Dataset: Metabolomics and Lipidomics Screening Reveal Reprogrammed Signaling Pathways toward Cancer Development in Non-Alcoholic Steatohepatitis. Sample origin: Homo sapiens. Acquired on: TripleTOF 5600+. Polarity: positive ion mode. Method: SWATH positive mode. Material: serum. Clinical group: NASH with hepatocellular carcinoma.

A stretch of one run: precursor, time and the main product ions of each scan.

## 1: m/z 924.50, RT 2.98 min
112.8937 43
114.8926 34
730.4880 20
732.5812 20
808.6273 27
838.6258 22
839.4521 22
862.2979 22
868.6627 22
888.0114 17
890.5057 25
892.2289 22
897.6619 28
906.2702 100
906.4928 28
907.2370 28
909.2966 17
910.2170 34

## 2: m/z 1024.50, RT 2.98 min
910.4599 100
933.0420 90
933.4605 45
968.4686 57
970.5748 46
975.5528 46
975.6146 81
986.5073 46
990.4387 46
992.8757 46
993.5611 46
1000.3924 47
1003.4500 47
1004.4254 82
1005.3476 58
1006.3777 47
1008.5324 53
1008.6100 47

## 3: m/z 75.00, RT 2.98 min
51.0237 4
53.0018 11
53.0381 4
56.0488 5
58.0624 3
59.0516 100
60.0432 55
61.0290 10
61.0407 4
65.0377 4
69.0440 21
70.0598 3

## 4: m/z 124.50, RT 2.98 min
55.0533 15
56.0490 12
58.0645 72
59.0488 37
59.0706 23
60.0429 11
65.0374 28
70.0625 17
72.0796 19
73.0634 19
77.0358 23
79.0531 20
84.0433 31
91.0519 21
93.0644 13
118.0843 100
119.0857 15
121.0272 25

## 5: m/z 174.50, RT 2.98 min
67.0546 16
70.0657 24
73.0649 16
77.0386 17
91.0551 28
93.0657 17
115.0565 18
118.0857 23
126.0306 22
135.0460 18
141.0402 41
149.0246 42
152.0098 29
157.0968 20
162.1124 26
163.0383 26
169.0358 100
170.0977 18

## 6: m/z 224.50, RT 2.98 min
57.0696 14
69.0699 14
79.0534 11
91.0563 12
121.0315 17
129.0700 22
149.0243 50
161.0986 11
165.0548 12
169.0357 16
203.0527 18
203.1460 19
204.1237 13
205.1586 100
206.1635 19
207.0329 13
219.1759 14
220.1816 17

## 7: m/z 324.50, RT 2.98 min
59.0590 24
96.9227 25
98.9843 20
111.1155 20
112.8980 36
114.8932 29
153.0914 29
159.0249 25
195.0645 20
196.8653 21
197.9274 53
199.1693 38
203.0500 43
223.0606 22
253.0196 26
256.9433 26
301.1413 100
317.1217 34

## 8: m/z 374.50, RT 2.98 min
73.0451 23
129.0571 6
149.0235 24
199.9238 6
203.0524 9
250.9690 8
266.9991 77
267.9997 23
268.9973 19
281.0504 16
285.0119 7
353.9356 7
355.0710 100
356.0699 54
357.0670 31
358.0689 10
371.1022 36
372.1033 14

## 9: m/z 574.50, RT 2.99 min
112.8960 52
219.0252 41
222.0887 61
223.0840 56
296.1106 31
338.9241 42
370.1176 44
370.8690 50
371.1005 38
410.8699 33
535.1843 30
551.2166 69
551.5048 38
552.2142 100
553.2363 54
560.2549 39
568.5957 31
570.2402 31

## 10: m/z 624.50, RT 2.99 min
112.8931 8
147.0627 7
212.8415 7
221.0824 31
222.0831 7
266.9955 23
281.0500 30
295.0972 9
341.0093 13
355.0684 100
356.0663 24
357.0646 15
400.9828 19
610.1786 61
611.1822 33
612.1849 30
613.1741 16
614.1873 11

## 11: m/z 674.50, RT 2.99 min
112.8909 18
281.0513 42
341.0148 48
342.0276 25
343.0129 18
355.0687 63
356.0897 37
357.0706 40
404.6873 20
406.7069 20
429.0828 100
430.0925 62
431.0896 23
432.0701 31
446.7322 21
475.0090 21
484.7911 22
566.6711 23

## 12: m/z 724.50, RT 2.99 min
112.8946 55
114.8950 36
219.0231 38
292.7574 14
446.6798 45
516.7274 18
522.5865 18
551.5148 19
588.8841 26
647.7755 20
664.6774 42
703.7631 21
705.1162 14
706.5307 21
706.6771 14
712.6397 100
713.6038 29
716.5699 29

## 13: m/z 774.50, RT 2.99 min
112.8956 50
114.8935 47
281.0550 27
382.8534 21
429.1061 44
503.1155 43
636.6418 21
652.7487 22
706.7372 23
718.6279 23
734.5854 23
756.6268 52
756.8288 23
758.2230 100
759.2242 94
760.2204 100
761.2643 35
762.2153 29

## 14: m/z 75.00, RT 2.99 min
53.0026 9
53.0379 5
55.0538 8
56.0507 3
58.0264 4
58.0670 4
59.0520 100
60.0449 66
61.0312 19
65.0375 4
69.0449 17
70.0643 3

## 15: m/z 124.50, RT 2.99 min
55.0543 29
56.0501 17
58.0653 81
59.0496 71
59.0715 26
65.0388 31
70.0648 23
73.0645 24
77.0385 34
79.0545 20
81.0696 17
83.0484 17
84.0448 41
91.0535 33
118.0859 100
119.0364 16
121.0324 38
122.0577 16

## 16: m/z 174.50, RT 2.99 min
59.0495 14
70.0641 20
85.0283 14
95.0844 20
107.0826 12
115.0540 14
118.0845 20
126.0281 18
127.0437 13
135.0432 16
141.0385 41
145.0517 14
149.0217 34
152.0067 25
157.0954 25
162.1127 25
163.0381 23
169.0353 100

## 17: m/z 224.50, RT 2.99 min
69.0708 16
121.0268 14
129.0701 17
145.1005 19
149.0225 56
159.0654 18
169.0345 27
177.1271 14
203.0520 17
203.1402 12
204.1239 20
205.1588 100
206.1626 16
209.1538 13
217.1883 12
219.1732 25
220.1817 47
221.1819 19

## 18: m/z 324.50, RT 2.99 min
59.0570 49
96.9496 39
98.9847 57
111.1194 38
112.8955 43
153.0126 38
158.9121 51
196.8699 51
197.9269 100
199.1657 47
203.0511 42
223.0611 42
281.0575 51
301.1474 58
303.0435 38
307.2478 63
309.1661 39
310.1178 44

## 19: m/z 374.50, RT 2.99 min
73.0454 26
149.0224 31
199.9246 7
203.0526 11
250.9657 16
251.9644 7
252.9636 7
265.0157 7
266.9994 91
267.9979 29
268.9937 16
281.0483 18
285.0147 7
355.0717 100
356.0717 42
357.0710 32
371.0998 60
372.1059 22

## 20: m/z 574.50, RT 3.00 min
112.8961 91
114.8939 69
147.0636 49
207.0278 61
221.0835 85
222.0817 92
225.0459 38
295.1058 40
304.7446 44
342.0151 31
346.7290 32
430.7073 35
545.2885 49
551.2206 100
552.2138 65
558.0987 40
559.0800 40
564.0598 50

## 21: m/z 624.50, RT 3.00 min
147.0642 6
221.0837 17
267.0014 11
281.0489 17
282.0537 7
285.0429 7
295.1023 8
355.0692 57
356.0679 19
357.0695 16
400.9897 6
489.0735 6
578.1157 6
610.1797 100
611.1845 66
612.1780 62
613.1893 25
614.1678 12

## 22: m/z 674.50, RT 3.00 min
112.8968 34
219.0296 15
221.0863 25
295.1033 41
312.7821 18
341.0205 70
342.0145 27
355.0660 37
357.0798 32
384.8437 20
429.0899 100
430.0937 46
431.0888 56
436.8309 14
445.1345 14
659.6850 13
666.7077 17
671.6066 13

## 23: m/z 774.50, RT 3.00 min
112.8958 12
114.8885 20
219.0285 12
282.0540 10
341.0207 13
391.7782 9
415.0388 9
429.0819 9
503.1041 24
504.1035 16
517.5922 13
628.6049 11
664.4415 15
758.2335 94
759.2310 100
760.2112 88
761.2347 24
762.2181 24

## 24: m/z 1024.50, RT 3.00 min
96.9204 19
112.8953 100
114.8943 91
116.8949 4
219.0282 9
844.3259 11
967.5919 12
1008.4598 49

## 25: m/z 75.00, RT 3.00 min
51.0237 3
53.0019 16
55.0539 5
56.0501 6
59.0538 100
60.0449 76
61.0343 15
65.0406 6
69.0445 18
70.0640 3
72.0806 4

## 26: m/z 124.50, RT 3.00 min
55.0526 20
58.0640 69
59.0483 42
59.0709 16
65.0368 33
69.0682 17
70.0638 18
73.0635 27
77.0368 24
79.0517 18
84.0421 29
91.0522 29
93.0533 19
116.0657 15
118.0836 100
119.0334 14
120.0731 14
121.0290 29

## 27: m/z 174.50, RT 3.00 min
59.0512 15
70.0640 15
73.0642 19
81.0696 13
118.0860 25
126.0312 14
135.0450 13
135.1049 18
141.0413 38
149.0237 31
152.0083 22
157.0972 29
158.1014 13
162.1121 42
163.0392 24
169.0360 100
170.0418 13
170.0960 14

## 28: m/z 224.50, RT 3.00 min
69.0695 16
77.0402 19
85.0278 14
93.0688 16
121.0289 16
129.0704 24
149.0238 48
159.0679 26
169.0350 28
173.0863 14
177.0614 14
203.0524 30
204.1250 19
205.1604 100
207.0320 22
207.1761 19
219.1734 28
220.1852 35

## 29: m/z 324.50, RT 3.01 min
59.0576 57
69.0674 34
98.9827 50
111.1152 41
112.8930 45
155.0686 35
159.0286 37
161.0571 39
164.9222 33
176.9987 37
197.9257 67
199.1661 40
212.8424 39
215.0211 34
287.1907 39
301.1382 100
307.2481 71
321.9014 57

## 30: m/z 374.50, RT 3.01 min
73.0466 16
129.0547 4
147.0648 6
149.0228 23
199.9241 6
203.0524 10
250.9675 8
266.9999 62
267.9995 19
268.9944 12
281.0511 11
285.0113 6
351.9297 6
355.0692 100
356.0698 36
357.0674 27
371.1009 41
372.1045 12

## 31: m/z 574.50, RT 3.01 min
112.8921 70
114.8879 32
207.0334 54
212.8436 43
221.0771 53
222.0819 57
223.0704 44
297.0991 47
332.7599 31
338.7960 59
349.2376 24
354.7779 32
355.0742 100
370.1345 61
448.6693 36
517.2067 67
551.2107 69
558.1021 30

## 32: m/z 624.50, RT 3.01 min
221.0850 16
267.0041 8
281.0545 12
283.0484 4
313.2727 5
355.0713 58
356.0721 14
357.0719 15
358.0736 6
371.1065 6
400.9853 6
402.0037 5
608.2190 6
610.1853 100
611.1891 37
612.1823 39
613.1862 20
614.1904 9

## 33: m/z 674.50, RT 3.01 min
112.8977 19
207.0260 13
219.0293 10
221.0870 34
341.0161 51
342.0150 14
343.0088 10
355.0716 34
356.0762 12
388.7234 17
429.0910 100
430.0882 25
431.0900 31
432.0884 12
444.7592 15
611.7906 9
654.6637 10
670.4835 10

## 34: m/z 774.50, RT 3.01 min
112.8932 82
114.8908 51
221.0786 47
281.0511 50
282.0481 32
462.9724 27
466.8396 27
565.7447 30
730.6116 34
736.5828 26
750.7507 34
758.2195 100
758.5291 26
759.2165 82
760.1816 30
760.2396 48
761.2347 52
762.6029 26

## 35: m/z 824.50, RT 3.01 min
112.8946 100
114.8924 60
219.0246 62
355.0839 39
356.0623 39
520.6071 47
590.6309 50
652.7623 70
656.4788 88
668.4665 71
712.4492 74
728.4222 74
738.4656 75
750.7740 76
810.7427 98
814.6156 39
819.6213 79
822.6240 40

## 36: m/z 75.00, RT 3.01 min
53.0006 20
53.0390 9
55.0535 7
56.0485 3
58.0295 7
59.0521 100
60.0432 63
61.0368 16
65.0366 3
69.0420 19
70.0591 3
72.0460 3

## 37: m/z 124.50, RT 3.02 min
51.0232 14
56.0489 13
57.0691 13
58.0645 79
59.0485 54
59.0707 13
60.0432 13
65.0373 31
70.0634 17
73.0639 25
77.0376 35
79.0529 17
84.0432 25
91.0538 27
107.0837 15
109.0068 13
118.0848 100
119.0904 12

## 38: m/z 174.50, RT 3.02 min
55.0550 23
65.0394 26
70.0661 24
77.0386 28
91.0547 35
93.0635 21
115.0559 21
118.0872 30
126.0312 19
129.0699 20
135.0972 20
141.0425 44
149.0231 57
152.0110 30
157.0971 22
162.1153 22
163.0419 19
169.0370 100

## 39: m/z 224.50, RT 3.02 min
69.0697 13
77.0389 14
85.0294 16
91.0543 15
129.0686 20
133.1030 12
149.0247 50
165.0549 18
169.0379 27
177.1297 15
203.0546 26
203.1441 15
204.1214 18
205.1602 100
206.1598 17
209.1557 13
219.1759 25
220.1830 40

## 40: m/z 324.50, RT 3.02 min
59.0600 72
111.1184 56
197.9285 72
199.1700 100
203.0521 71
219.0264 53
287.2219 65
290.9400 72
293.8754 63
295.2270 88
297.2005 68
297.3042 54
301.1499 81
307.2557 55
309.2074 70
315.2222 45
321.2584 51
321.9005 99

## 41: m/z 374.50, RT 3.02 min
73.0452 19
129.0525 4
147.0653 7
149.0220 17
199.9232 4
203.0493 10
250.9645 8
266.9981 55
267.9967 17
268.9929 15
281.0488 10
283.0482 4
355.0686 100
356.0701 38
357.0667 23
358.0646 6
371.0996 48
372.1010 18

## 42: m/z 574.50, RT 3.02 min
112.8967 37
221.0855 100
222.0933 26
223.0818 26
296.1022 45
306.7351 25
318.7170 26
355.0647 50
366.8816 42
369.1241 25
370.1179 56
371.1108 73
388.7101 35
530.7842 27
534.1910 34
551.2104 41
557.5321 34
560.1160 27

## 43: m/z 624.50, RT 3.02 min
112.8966 9
114.8961 8
221.0847 14
223.0789 9
267.0007 10
268.0027 11
281.0544 14
282.0542 8
295.1041 7
355.0706 67
356.0728 27
357.0685 15
358.0728 7
401.9891 8
610.1834 100
611.1859 76
612.1823 47
613.1957 23

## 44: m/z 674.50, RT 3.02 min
112.8960 24
114.8909 20
207.0309 18
219.0252 36
221.0829 31
267.0053 15
295.0968 18
341.0215 42
342.0220 38
355.0672 71
356.0648 20
357.0748 18
371.1013 40
429.0922 100
430.0858 74
431.0723 39
432.0862 19
625.6735 19

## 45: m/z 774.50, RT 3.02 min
112.8961 9
114.8924 11
221.0864 11
281.0544 24
341.0152 11
342.0205 14
636.5295 19
692.8048 15
738.5544 24
758.2319 100
759.2348 65
760.2086 53
761.2335 53
762.2526 12
763.2198 12
763.5983 16
764.6328 12
764.7382 16

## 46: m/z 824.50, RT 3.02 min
112.8940 100
114.8956 39
219.0249 35
281.0637 47
306.7401 22
355.0660 86
356.0561 23
620.7062 23
640.5013 24
670.4218 24
694.5083 62
771.5055 26
776.2040 26
790.7069 35
802.5851 18
810.5262 18
814.8017 18
816.4674 27

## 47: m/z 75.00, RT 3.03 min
51.0229 4
53.0017 7
53.0389 8
54.0354 4
55.0532 9
59.0508 100
60.0435 64
61.0289 22
65.0365 7
67.0503 5
69.0437 16
70.0629 7

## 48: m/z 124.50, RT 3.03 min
55.0550 25
56.0504 16
58.0651 57
59.0491 53
59.0722 17
65.0388 29
70.0643 14
73.0647 32
77.0388 34
79.0538 22
81.0722 15
84.0445 34
91.0540 29
93.0559 18
118.0853 100
119.0363 14
119.0884 23
121.0283 27

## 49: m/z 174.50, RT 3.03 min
73.0632 18
91.0537 30
115.0547 24
118.0867 28
127.0409 22
128.0606 18
135.0432 28
141.0388 43
145.0597 22
149.0235 40
152.0074 21
157.0969 30
162.1123 31
163.0377 22
163.1208 19
165.1301 19
169.0346 100
170.0931 28

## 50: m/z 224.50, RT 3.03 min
69.0696 16
93.0673 16
129.0674 22
129.1253 13
135.1150 13
145.0990 23
149.0216 47
158.0256 14
169.0336 27
177.1236 18
203.0529 17
203.1421 13
204.1254 14
205.1582 100
206.1575 16
207.1646 13
219.1721 19
220.1823 30

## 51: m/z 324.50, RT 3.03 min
59.0603 36
98.9845 48
111.1173 41
112.8964 74
114.8906 33
125.0927 36
169.0327 32
174.9936 44
183.1012 37
196.8667 39
197.9276 100
199.1698 32
223.0667 37
249.1385 27
257.1082 36
257.2518 40
301.1391 28
315.1570 40

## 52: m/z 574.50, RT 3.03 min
112.8973 48
114.8927 26
147.0701 29
196.8678 29
221.0888 85
261.1579 22
282.0599 29
307.1756 24
320.7169 25
322.7130 25
338.7908 38
354.9324 32
355.0815 52
369.1257 100
518.5762 31
534.1864 40
550.8564 32
551.2277 32

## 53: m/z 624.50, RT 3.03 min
212.8418 8
221.0875 27
266.9961 20
281.0500 14
283.0411 8
326.9814 9
355.0746 67
356.0710 32
357.0684 12
359.0817 8
400.9931 9
415.0373 17
416.0386 9
610.1814 100
611.1886 46
612.1811 33
613.1815 27
614.1935 8

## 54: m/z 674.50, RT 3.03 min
112.8932 18
207.0275 25
221.0835 19
281.0500 22
295.1133 16
341.0214 45
342.0092 19
355.0705 49
356.0694 23
357.0707 16
408.8467 17
424.8251 14
429.0872 100
430.0887 38
431.0931 52
654.5125 33
663.4632 13
664.7297 13

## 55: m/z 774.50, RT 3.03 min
112.8988 36
114.8947 36
147.0693 17
281.0533 38
430.0855 24
475.0163 17
579.5398 18
624.6495 19
716.5795 20
753.6407 21
753.7803 21
754.6103 21
758.2344 92
759.2352 100
760.2167 66
761.2106 53
762.1473 21
766.6296 21

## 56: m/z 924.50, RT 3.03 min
112.8941 72
114.8919 26
355.0788 21
676.6488 19
714.7056 40
839.7041 32
856.6779 22
859.5738 44
862.5989 44
868.4904 44
873.6295 33
890.6292 100
906.2573 56
906.3254 22
906.4699 22
907.2680 79
908.2906 22
922.0128 90

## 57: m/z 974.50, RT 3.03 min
96.9188 4
112.8933 100
114.8900 45
219.0187 15
938.3928 23
954.7556 8

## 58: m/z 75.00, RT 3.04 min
51.0240 3
53.0006 15
53.0370 6
55.0512 8
58.0656 4
59.0506 68
60.0434 100
61.0310 28
65.0374 6
67.0516 5
69.0437 25
70.0625 7
72.0781 8

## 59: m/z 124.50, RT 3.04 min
51.0218 12
55.0534 19
56.0500 12
58.0649 75
59.0482 54
59.0708 17
60.0427 13
65.0385 24
70.0642 14
73.0639 22
77.0377 24
79.0535 14
83.0491 15
84.0430 35
91.0524 28
118.0866 100
119.0365 14
121.0312 16

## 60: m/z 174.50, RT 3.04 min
70.0645 14
91.0535 15
118.0853 22
123.0423 17
126.0307 16
128.0602 12
135.0448 15
136.0741 20
141.0390 39
149.0220 40
152.0068 27
157.0944 24
162.1117 27
163.0389 21
165.0524 16
169.0354 100
170.0360 13
170.0966 13

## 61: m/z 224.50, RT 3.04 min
69.0697 13
111.1145 13
129.0703 19
133.0992 14
145.1016 14
149.0222 48
159.0668 18
169.0344 21
177.1259 18
203.0532 21
203.1419 15
204.1357 19
205.1588 100
206.1623 16
207.0352 13
217.1979 16
219.1741 35
220.1816 30

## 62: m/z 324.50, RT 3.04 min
59.0611 78
80.9484 61
98.9862 73
112.8960 88
114.8951 73
163.0923 72
196.8708 82
197.9285 86
199.1749 73
207.0321 71
223.0668 60
245.1655 66
270.9667 62
271.1214 100
301.1415 89
307.2556 74
309.1783 75
321.8991 89

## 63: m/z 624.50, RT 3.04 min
112.8943 32
221.0827 42
222.0878 12
267.0004 17
281.0448 27
282.0469 9
295.1026 9
355.0666 100
356.0669 57
357.0641 21
369.1282 10
400.9793 10
402.9784 11
610.1817 100
611.1830 57
612.1783 53
613.1985 19
614.1972 11

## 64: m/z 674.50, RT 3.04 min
112.8921 32
114.8922 18
219.0268 29
221.0840 36
295.0989 16
341.0157 55
355.0708 61
429.0917 100
430.0862 48
431.0838 15
433.0783 15
488.6736 20
504.6169 17
536.6102 17
550.8621 17
584.6906 18
652.6050 19
652.7457 14

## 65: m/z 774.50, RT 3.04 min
112.8974 19
281.0507 17
341.0388 17
343.0107 11
429.0906 13
503.1080 15
510.7581 9
585.7291 10
618.6696 10
642.7001 10
646.8383 10
680.7661 11
718.6551 16
752.6007 11
758.2259 100
759.2234 57
760.2318 50
761.2236 47

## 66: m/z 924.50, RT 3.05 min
112.8918 17
114.8929 10
219.0206 7
355.0597 6
429.0867 27
752.5077 9
796.7131 19
830.4061 14
832.3403 19
881.5054 10
886.3759 20
886.9814 10
893.4957 10
905.5160 10
906.2556 20
908.2264 22
916.5303 20
921.9938 100

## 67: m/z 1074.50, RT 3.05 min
112.8939 100
114.8967 28
672.6786 39
764.6743 41
810.5247 43
842.4916 22
862.3774 88
884.4219 33
917.4113 23
944.5484 46
946.4026 34
984.4354 35
1031.8684 48
1052.2367 24
1054.3220 36
1056.1387 36
1058.2344 18
1063.4532 61

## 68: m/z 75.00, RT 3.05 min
50.0135 3
51.0233 7
53.0010 10
55.0556 6
57.0550 6
58.0294 5
58.0647 4
58.8737 4
59.0525 100
60.0435 53
61.0373 13
65.0379 5
67.0496 6
69.0442 8
70.0639 3

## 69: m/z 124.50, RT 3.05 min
55.0534 10
56.0490 11
58.0639 50
59.0479 34
59.0719 13
60.0434 10
65.0366 23
67.0518 10
70.0643 16
71.0517 8
73.0650 15
77.0358 17
79.0527 9
81.0699 12
84.0434 13
91.0529 20
118.0846 100
119.0337 15

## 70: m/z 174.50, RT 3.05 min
69.0691 17
91.0525 35
118.0860 36
119.0471 14
121.0283 14
123.0447 18
135.0429 21
135.1137 17
136.0744 43
141.0401 45
149.0227 62
152.0092 29
157.0958 17
162.1118 33
163.0376 27
165.0549 16
169.0365 100
171.1264 25

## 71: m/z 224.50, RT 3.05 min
69.0691 24
77.0370 21
91.0537 24
93.0685 31
111.1145 32
129.0704 38
145.1028 32
149.0227 66
159.0643 31
169.0322 50
177.1270 21
203.0513 27
204.1215 22
205.1583 100
206.1643 25
209.1545 20
219.1727 52
220.1794 47

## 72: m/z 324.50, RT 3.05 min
98.9811 42
111.1149 100
133.0985 41
137.0528 46
169.0314 44
174.9921 45
197.9282 85
199.1683 71
203.0556 92
212.8431 51
223.0634 40
257.2495 83
276.0759 42
293.8781 50
297.0978 43
301.1420 49
301.1999 58
303.2507 63

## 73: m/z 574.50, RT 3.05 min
112.8953 95
114.8927 45
148.0659 54
212.8387 69
221.0855 99
222.0875 38
223.0796 100
281.0539 37
295.1058 58
297.1037 57
370.1240 80
371.1103 53
531.4115 38
547.2684 52
551.2069 39
552.2072 39
552.5007 52
557.0978 65

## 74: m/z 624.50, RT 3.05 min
221.0797 16
222.0870 10
267.0005 16
281.0567 15
355.0672 86
356.0705 37
357.0714 18
358.0730 7
371.1033 10
400.9892 12
526.7631 8
577.1268 9
610.1848 100
611.1896 81
612.1870 36
613.1761 16
614.1704 10
615.1900 6
